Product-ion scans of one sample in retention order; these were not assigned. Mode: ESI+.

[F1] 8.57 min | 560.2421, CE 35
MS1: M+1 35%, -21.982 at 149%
88.0327   2%
241.8506   2%
322.7066   2%
361.1470   11%
362.1791   6%
418.1679   5%
560.2415   100%

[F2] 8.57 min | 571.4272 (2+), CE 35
133.0852   100%
147.3442   47%
147.3549   69%
147.3645   76%
173.4581   68%
177.1110   83%
221.1371   39%
368.5179   40%
401.8496   41%
422.6649   46%
495.4802   48%
603.0704   47%
680.4210   42%
905.6895   50%

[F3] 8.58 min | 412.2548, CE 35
87.0438   47%
129.1016   67%
174.9389   49%
179.8180   38%
242.1493   100%

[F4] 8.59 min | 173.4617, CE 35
51.5375   13%
60.8073   12%
101.9197   14%
133.3828   12%
144.8180   12%
161.7483   12%
173.4620   100%

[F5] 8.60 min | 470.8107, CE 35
70.0648   100%
81.8988   55%
87.0434   61%
228.8699   54%
311.1312   60%
336.8016   94%

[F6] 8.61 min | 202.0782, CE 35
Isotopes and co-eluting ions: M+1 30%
84.0803   4%
129.1018   3%
138.0657   3%
202.0769   100%

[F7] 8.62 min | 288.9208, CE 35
57.0695   99%
86.9947   35%
90.9762   100%
116.8699   34%
164.0810   36%
169.8551   39%
171.1373   76%
233.8477   37%

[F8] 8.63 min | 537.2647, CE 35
71.0712   43%
89.0591   55%
108.0762   38%
128.9505   43%
242.1496   49%
248.1392   43%
259.8645   52%
296.1234   100%
339.2020   89%
519.2559   60%
537.2645   80%

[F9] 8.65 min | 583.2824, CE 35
121.0331   48%
180.8369   47%
194.9581   58%
207.9554   43%
226.8620   46%
296.1227   82%
324.3911   52%
367.1612   81%
424.1822   100%
495.2193   93%
566.2547   73%

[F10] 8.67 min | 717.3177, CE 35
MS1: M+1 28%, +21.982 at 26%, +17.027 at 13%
102.0778   11%
109.8438   9%
265.7645   11%
296.1249   64%
325.8334   12%
339.1666   15%
353.8930   14%
367.1636   65%
424.1852   100%
487.0576   13%
571.2549   32%
598.8798   13%

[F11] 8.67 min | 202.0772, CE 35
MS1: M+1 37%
97.0404   3%
141.8210   3%
142.1749   4%
151.1608   3%
161.9185   3%
179.0771   3%
202.0768   100%

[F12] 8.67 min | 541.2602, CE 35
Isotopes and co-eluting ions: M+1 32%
120.0214   39%
134.1187   31%
151.8391   34%
171.0745   36%
199.0705   68%
270.1079   79%
290.7329   32%
309.3798   43%
312.0857   41%
541.2617   100%

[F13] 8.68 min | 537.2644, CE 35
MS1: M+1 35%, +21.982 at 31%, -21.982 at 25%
72.0533   53%
120.0800   67%
282.2780   75%
296.1241   80%
313.0636   60%
339.2020   74%
537.2610   100%

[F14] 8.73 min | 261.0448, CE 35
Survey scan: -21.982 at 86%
103.9050   24%
163.8308   20%
243.0351   25%
261.0449   100%

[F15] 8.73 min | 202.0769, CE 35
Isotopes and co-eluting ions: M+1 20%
62.0596   4%
102.0910   4%
169.1314   4%
174.0547   3%
202.0768   100%

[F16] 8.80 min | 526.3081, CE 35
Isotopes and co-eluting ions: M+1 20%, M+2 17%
89.0593   11%
129.1017   8%
225.1226   8%
254.1111   8%
282.1443   12%
327.2010   10%
359.9654   7%
418.8882   8%
479.4456   8%
526.3074   100%

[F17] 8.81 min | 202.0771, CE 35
54.6422   4%
75.6792   3%
77.1977   4%
86.4574   3%
91.7218   3%
95.2005   3%
167.0138   3%
173.4577   9%
202.0769   100%

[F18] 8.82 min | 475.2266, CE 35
112.0660   11%
198.7991   11%
209.1608   12%
263.2789   12%
374.1792   32%
475.2261   100%

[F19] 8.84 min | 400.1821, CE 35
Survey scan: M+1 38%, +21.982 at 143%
65.0837   37%
66.0571   37%
70.0646   100%
81.0498   52%
177.8259   48%
310.2309   42%
329.3785   48%

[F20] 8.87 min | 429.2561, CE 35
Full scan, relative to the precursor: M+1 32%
65.0900   11%
70.0648   11%
72.0804   19%
115.0859   10%
124.1136   9%
170.1056   10%
185.0912   16%
429.2556   100%

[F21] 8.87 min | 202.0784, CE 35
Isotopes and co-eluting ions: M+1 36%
136.9591   4%
145.0495   4%
161.9148   3%
174.8268   4%
202.0769   100%

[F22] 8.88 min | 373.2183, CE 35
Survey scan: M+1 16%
65.0585   15%
70.0648   18%
75.0242   15%
86.0959   15%
110.8808   13%
115.0859   14%
143.0807   20%
189.1229   20%
215.1125   17%
260.1339   19%
328.1982   29%
373.2187   100%

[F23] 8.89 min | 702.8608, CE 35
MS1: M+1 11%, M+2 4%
90.9761   43%
158.9633   41%
226.9505   100%
294.9377   10%
362.9251   44%
430.9122   20%

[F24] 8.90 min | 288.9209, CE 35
57.0696   37%
90.9762   100%
158.0352   21%
171.1371   54%

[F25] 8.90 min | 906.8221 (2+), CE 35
158.9634   23%
173.4636   7%
226.9506   100%
294.9378   5%
362.9252   37%
430.9125   52%
498.8994   27%
566.8857   19%
634.8730   8%
702.8608   6%
770.8464   4%
838.8323   3%
906.8187   3%

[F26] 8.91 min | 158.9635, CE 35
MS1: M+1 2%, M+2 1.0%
62.9814   2%
90.9761   100%

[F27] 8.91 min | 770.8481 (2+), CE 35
158.9634   28%
173.4641   5%
226.9506   100%
294.9377   5%
362.9253   43%
430.9125   49%
498.8994   12%
566.8857   5%

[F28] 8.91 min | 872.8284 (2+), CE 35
158.9633   26%
173.4619   30%
226.9507   100%
294.9385   5%
362.9258   39%
362.9493   3%
430.9131   39%
498.9000   18%
566.8868   15%
634.8746   13%
702.8612   15%
770.8481   13%
838.8356   10%
906.8241   6%

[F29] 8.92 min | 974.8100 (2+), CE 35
158.9633   23%
226.9505   100%
294.9378   7%
362.9252   39%
430.9124   57%
498.8993   23%
566.8858   33%
634.8730   19%
702.8600   14%
770.8467   8%
838.8316   6%
906.8192   6%
974.8056   3%
1042.7930   3%

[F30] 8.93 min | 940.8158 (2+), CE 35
158.9633   22%
226.9505   100%
294.9380   6%
362.9253   48%
430.9124   43%
498.8994   18%
566.8862   16%
634.8728   13%
702.8605   17%
770.8477   15%
838.8342   16%
906.8201   11%
974.8090   6%
1042.7958   6%

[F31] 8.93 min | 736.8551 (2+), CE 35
158.9633   28%
173.4599   32%
226.9506   100%
227.9529   3%
294.9384   4%
362.9254   44%
430.9128   38%
498.9005   9%
566.8865   17%
634.8727   11%
702.8608   17%
770.8470   5%
1040.0245   3%
1193.8583   2%

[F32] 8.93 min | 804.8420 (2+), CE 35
158.9633   30%
173.4623   22%
226.9506   100%
227.9535   2%
294.9379   5%
362.9255   38%
430.9131   44%
498.9007   15%
566.8871   18%
634.8741   13%
702.8618   16%
770.8489   10%
838.8344   7%
906.8226   3%

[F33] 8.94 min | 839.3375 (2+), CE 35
158.9634   28%
226.9506   100%
227.9540   4%
294.9375   6%
362.9252   34%
363.9285   2%
430.9125   50%
431.9156   4%
498.8994   18%
566.8859   16%
634.8730   7%
702.8585   4%
770.8472   3%

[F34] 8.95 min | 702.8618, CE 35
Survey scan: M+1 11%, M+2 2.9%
90.9762   37%
158.9635   40%
226.9507   100%
294.9379   8%
362.9254   46%
430.9127   24%

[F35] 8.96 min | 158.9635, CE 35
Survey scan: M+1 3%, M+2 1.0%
90.9761   100%

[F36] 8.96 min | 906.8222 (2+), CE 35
158.9634   23%
173.4600   2%
226.9506   100%
294.9378   7%
362.9253   41%
430.9125   53%
498.8995   26%
566.8859   23%
634.8732   10%
702.8601   8%
770.8470   4%
838.8332   3%
906.8206   3%

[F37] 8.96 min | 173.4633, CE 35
60.3428   7%
60.4755   7%
66.4899   8%
87.9007   6%
93.6087   6%
96.6640   7%
104.7956   7%
163.2629   7%
171.6985   8%
173.4598   100%

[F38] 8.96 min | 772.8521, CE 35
90.9762   31%
158.9633   57%
226.9506   100%
228.9548   40%
362.9258   43%
364.9311   27%
381.4230   9%
430.9133   20%
432.9170   32%
495.0114   11%
513.9625   10%
633.9435   9%
697.8030   25%
698.3020   14%

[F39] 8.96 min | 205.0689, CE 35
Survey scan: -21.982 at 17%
72.9053   34%
97.1355   35%
114.8813   31%
205.0689   100%

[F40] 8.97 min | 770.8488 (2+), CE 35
158.9634   29%
226.9506   100%
294.9380   4%
362.9252   47%
430.9124   54%
498.8995   14%
566.8857   6%
702.8593   2%

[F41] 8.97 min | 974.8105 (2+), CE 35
158.9634   21%
173.4636   5%
226.9505   100%
294.9376   6%
362.9252   37%
430.9124   51%
498.8993   21%
566.8858   27%
634.8725   14%
702.8600   11%
770.8472   6%
838.8325   4%
906.8182   4%
974.8076   2%

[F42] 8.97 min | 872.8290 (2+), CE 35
158.9634   23%
173.4618   3%
226.9506   100%
294.9375   5%
362.9252   36%
430.9123   40%
498.8992   16%
566.8853   16%
634.8724   15%
702.8591   17%
770.8460   16%
838.8328   11%
906.8195   8%
974.8071   4%

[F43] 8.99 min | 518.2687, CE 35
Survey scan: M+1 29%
80.8929   3%
86.0749   3%
131.0861   3%
139.0367   3%
142.9576   3%
304.9211   3%
311.1996   3%
338.7334   4%
364.1945   3%
373.6920   3%
473.2463   5%
479.7439   3%
518.2685   100%

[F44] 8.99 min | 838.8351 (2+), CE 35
158.9634   25%
173.4584   10%
226.9506   100%
294.9377   7%
362.9253   39%
430.9125   62%
498.8995   23%
566.8856   20%
634.8732   9%
702.8594   5%
770.8466   3%

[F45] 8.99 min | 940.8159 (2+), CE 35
158.9634   22%
173.4614   21%
226.9507   100%
362.9253   41%
430.9125   45%
498.8998   17%
566.8861   19%
634.8727   11%
702.8605   21%
770.8467   19%
838.8330   15%
906.8182   15%
974.8080   7%
1042.7911   6%

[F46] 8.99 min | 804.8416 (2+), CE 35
147.3488   2%
147.3664   2%
158.9634   27%
226.9507   100%
294.9380   5%
362.9258   41%
362.9492   3%
430.9131   36%
498.9002   13%
566.8871   17%
634.8751   12%
702.8621   18%
770.8494   10%
838.8370   8%

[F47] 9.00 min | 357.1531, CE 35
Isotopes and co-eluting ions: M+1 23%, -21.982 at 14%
103.8884   6%
127.8844   7%
293.1566   9%
357.1525   100%

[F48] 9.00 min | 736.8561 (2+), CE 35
147.3559   6%
147.3647   4%
147.3739   6%
158.9633   31%
173.4587   6%
226.9506   100%
294.9385   6%
362.9256   27%
430.9130   36%
435.8101   5%
498.9002   9%
566.8877   13%
634.8719   7%
702.8605   7%

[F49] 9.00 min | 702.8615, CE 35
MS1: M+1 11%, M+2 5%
90.9762   34%
158.9634   40%
226.9506   100%
294.9377   8%
362.9252   45%
430.9124   21%
498.8984   2%

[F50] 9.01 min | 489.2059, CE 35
80.9474   36%
90.9763   22%
129.0679   16%
144.1838   15%
158.9633   13%
216.9222   26%
226.9501   28%
344.8794   14%
489.2057   100%

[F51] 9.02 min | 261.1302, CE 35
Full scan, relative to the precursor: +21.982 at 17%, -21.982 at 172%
56.4724   12%
89.1467   12%
100.2455   11%
104.4992   11%
127.7545   12%
130.6509   12%
142.5454   11%
144.4413   12%
165.6200   12%
173.4590   100%
173.4682   22%
183.4151   11%
191.0061   11%
261.1300   70%

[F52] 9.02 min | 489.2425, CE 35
80.9473   33%
90.9761   67%
132.0523   25%
147.9593   24%
158.9630   52%
184.2260   27%
205.8576   26%
216.9215   68%
226.9500   48%
489.2421   100%

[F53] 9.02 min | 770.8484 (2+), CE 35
158.9633   28%
173.4637   9%
226.9505   100%
294.9376   5%
362.9251   44%
430.9122   53%
498.8992   13%
566.8857   7%
634.8722   3%

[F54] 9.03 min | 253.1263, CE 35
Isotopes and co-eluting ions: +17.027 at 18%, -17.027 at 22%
83.0651   26%
98.9837   27%
103.0528   27%
225.0825   30%
235.7344   29%
253.1260   100%

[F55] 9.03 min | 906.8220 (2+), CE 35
158.9634   26%
173.4549   5%
173.4644   12%
226.9507   100%
294.9379   6%
362.9254   42%
430.9126   55%
430.9460   2%
498.8994   30%
566.8867   20%
634.8726   9%
702.8597   7%
770.8451   3%
838.8342   2%

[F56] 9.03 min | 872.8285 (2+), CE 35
147.3579   9%
147.3669   11%
147.3746   9%
158.9633   29%
173.4619   16%
226.9506   100%
362.9253   36%
430.9128   42%
498.8992   14%
566.8865   17%
634.8729   11%
702.8600   24%
770.8487   13%
838.8379   13%

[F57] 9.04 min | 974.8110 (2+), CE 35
158.9633   20%
173.4571   4%
173.4643   4%
226.9505   100%
294.9382   6%
362.9254   35%
430.9128   55%
498.8997   18%
566.8861   34%
618.0605   3%
634.8743   16%
702.8619   11%
1112.3781   4%
1797.7797   4%

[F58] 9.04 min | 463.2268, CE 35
120.8669   7%
153.0728   7%
184.7937   6%
207.0563   6%
265.1262   7%
371.7178   6%
375.1116   6%
415.4341   6%
418.1679   13%
443.9059   6%
463.2277   100%

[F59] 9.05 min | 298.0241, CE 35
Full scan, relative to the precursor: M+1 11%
73.0280   4%
84.9623   3%
87.0437   6%
123.0730   3%
162.0494   100%

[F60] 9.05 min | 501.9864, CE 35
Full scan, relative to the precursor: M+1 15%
105.9686   3%
116.0974   3%
162.0495   100%
230.0373   3%
279.3513   3%
298.0240   31%
344.2180   4%

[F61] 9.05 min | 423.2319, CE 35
167.9997   18%
265.2227   19%
305.3155   19%
335.9187   19%
423.2314   100%

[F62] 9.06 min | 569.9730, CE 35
90.9891   5%
120.8317   6%
162.0494   100%
172.1682   5%
214.0832   6%
237.9892   6%
273.3255   6%
278.2707   6%
298.0237   41%
504.1001   6%
568.2028   6%

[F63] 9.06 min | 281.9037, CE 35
56.9211   24%
69.0870   29%
77.0409   26%
90.9762   100%
171.0004   23%

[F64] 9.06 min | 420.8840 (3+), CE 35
117.9866   60%
158.9631   32%
173.4635   100%
191.9087   28%
195.1427   28%
216.9216   91%
226.9503   74%
263.9164   42%
324.9814   30%
331.9027   33%
611.3144   24%
616.0308   28%
786.0922   26%
891.2067   34%

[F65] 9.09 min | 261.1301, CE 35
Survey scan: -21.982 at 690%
61.2424   18%
74.0730   16%
81.0802   16%
106.4830   16%
173.4583   100%
197.6716   18%
240.3412   15%
249.6433   17%
261.1302   67%

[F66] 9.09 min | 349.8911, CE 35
90.9761   100%
193.8057   15%
281.9025   19%

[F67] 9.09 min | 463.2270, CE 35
93.0506   16%
113.9001   16%
124.9981   14%
265.1262   29%
336.9421   13%
418.1681   45%
446.1660   15%
463.2269   100%

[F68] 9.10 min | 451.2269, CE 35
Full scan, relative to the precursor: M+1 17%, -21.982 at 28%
117.9986   3%
232.1048   3%
251.1100   5%
308.1313   7%
350.1783   10%
406.2989   3%
407.2003   30%
451.2262   100%

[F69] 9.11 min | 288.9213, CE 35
57.0695   22%
90.9761   100%
171.1373   21%
220.9332   26%

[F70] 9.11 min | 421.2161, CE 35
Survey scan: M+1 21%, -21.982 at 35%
65.0032   4%
68.9975   3%
90.9761   10%
100.9007   3%
117.9870   6%
275.0050   5%
403.2060   5%
421.2166   100%

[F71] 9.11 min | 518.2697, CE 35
75.0164   12%
217.9479   11%
419.2016   12%
490.5454   15%
518.2699   100%

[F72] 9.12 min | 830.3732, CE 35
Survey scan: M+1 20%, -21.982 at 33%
336.7326   1%
361.1456   1%
377.0852   1%
407.1999   2%
418.1678   4%
425.7151   1%
464.2204   2%
489.2045   5%
535.2589   1%
560.2414   5%
617.2612   3%
632.3102   2%
798.6576   1%
830.3727   100%

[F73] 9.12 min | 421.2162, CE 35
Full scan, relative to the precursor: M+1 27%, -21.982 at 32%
90.9330   84%
90.9758   100%
120.0801   85%
144.0485   88%
160.0341   99%
200.1777   84%
276.3185   96%
311.9126   99%

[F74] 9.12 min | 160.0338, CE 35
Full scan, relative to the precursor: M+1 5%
84.0967   11%
93.0358   10%
103.9082   11%
142.9082   10%
160.0338   100%

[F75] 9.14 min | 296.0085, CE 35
68.1014   6%
111.0262   5%
153.1986   6%
160.0338   100%
239.1009   6%

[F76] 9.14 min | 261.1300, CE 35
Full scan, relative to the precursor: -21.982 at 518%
70.0647   100%
77.0616   22%
91.9825   20%
103.0925   18%
143.0021   100%
214.7573   22%
261.1300   34%

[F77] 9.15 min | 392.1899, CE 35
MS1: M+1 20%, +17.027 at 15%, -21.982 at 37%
90.9879   2%
91.0265   2%
222.1205   3%
274.0309   2%
279.1420   2%
307.1364   2%
333.1525   5%
392.1897   100%

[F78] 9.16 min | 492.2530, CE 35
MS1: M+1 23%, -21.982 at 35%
208.1048   2%
214.0303   2%
214.0560   2%
232.0298   2%
269.2702   2%
279.1411   2%
376.1945   3%
444.7172   2%
447.2307   5%
454.1617   2%
492.2525   100%

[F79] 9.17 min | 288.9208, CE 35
57.0694   67%
90.9761   100%
171.1371   52%
220.9331   24%

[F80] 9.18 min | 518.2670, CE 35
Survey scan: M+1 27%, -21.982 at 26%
179.8503   4%
212.2465   3%
269.9600   4%
355.1704   4%
518.2686   100%

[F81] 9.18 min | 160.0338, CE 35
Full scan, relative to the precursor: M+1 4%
64.9182   28%
84.0439   100%
96.0106   36%
113.0885   30%
120.9747   25%
142.0968   35%
160.0338   100%

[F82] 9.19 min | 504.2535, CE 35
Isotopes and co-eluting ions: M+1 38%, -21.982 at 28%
83.9302   6%
96.9890   5%
169.9258   6%
226.0703   5%
226.0838   5%
265.1827   5%
277.1267   6%
293.3319   5%
309.3502   5%
389.8151   5%
445.2158   7%
504.2532   100%

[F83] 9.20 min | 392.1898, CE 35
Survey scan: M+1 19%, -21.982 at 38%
93.9418   2%
153.8829   2%
166.9527   2%
201.1162   2%
222.1208   3%
279.1415   5%
306.0855   2%
307.1363   3%
333.1517   4%
392.1896   100%

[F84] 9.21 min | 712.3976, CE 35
88.9478   11%
89.0597   14%
130.1411   14%
136.0452   11%
145.8458   13%
169.1334   23%
270.7264   12%
367.3292   11%
401.2880   14%
495.2945   17%
712.4031   100%

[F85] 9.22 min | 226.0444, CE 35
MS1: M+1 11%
117.9794   5%
178.7887   4%
202.9290   4%
226.0443   100%

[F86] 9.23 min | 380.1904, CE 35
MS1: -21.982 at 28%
114.0713   13%
152.8050   17%
186.7745   14%
188.8182   16%
246.7383   15%
279.1417   26%
380.1903   100%

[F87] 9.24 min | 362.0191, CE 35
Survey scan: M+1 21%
226.0442   100%
247.2236   4%
248.0267   5%
325.3351   3%

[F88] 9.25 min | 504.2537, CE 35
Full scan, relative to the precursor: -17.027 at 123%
112.0100   11%
211.9551   12%
393.7188   13%
445.2166   22%
504.2530   100%

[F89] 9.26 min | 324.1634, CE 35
59.9844   7%
120.0801   10%
160.0454   6%
176.9574   6%
265.7361   5%
324.1632   100%

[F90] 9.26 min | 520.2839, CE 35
71.9887   14%
82.0717   15%
89.0592   55%
102.0402   14%
107.1231   14%
117.0886   14%
133.0853   44%
138.1115   16%
148.9272   14%
185.7806   14%
196.0302   14%
406.4067   16%
503.3045   30%
520.2845   100%

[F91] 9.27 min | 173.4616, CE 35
53.8627   41%
54.8777   42%
65.0742   42%
77.7401   46%
141.0210   47%
147.3393   51%
147.3481   66%
147.3570   100%
147.3661   80%
147.3747   50%
147.3849   41%
155.3212   43%
171.7999   41%
173.4620   92%

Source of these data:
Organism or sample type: Homo sapiens
Mass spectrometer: Obitrap ID-X Tribrid
Study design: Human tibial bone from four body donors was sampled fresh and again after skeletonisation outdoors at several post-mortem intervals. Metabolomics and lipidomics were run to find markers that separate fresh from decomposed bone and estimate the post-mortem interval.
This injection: material: tibial bone; time: 2-10 days (fresh, pre-placement); decomposition stage: Fresh; method: HILIC, positive ESI, metabolomics; clinical group: deceased body donor
Study: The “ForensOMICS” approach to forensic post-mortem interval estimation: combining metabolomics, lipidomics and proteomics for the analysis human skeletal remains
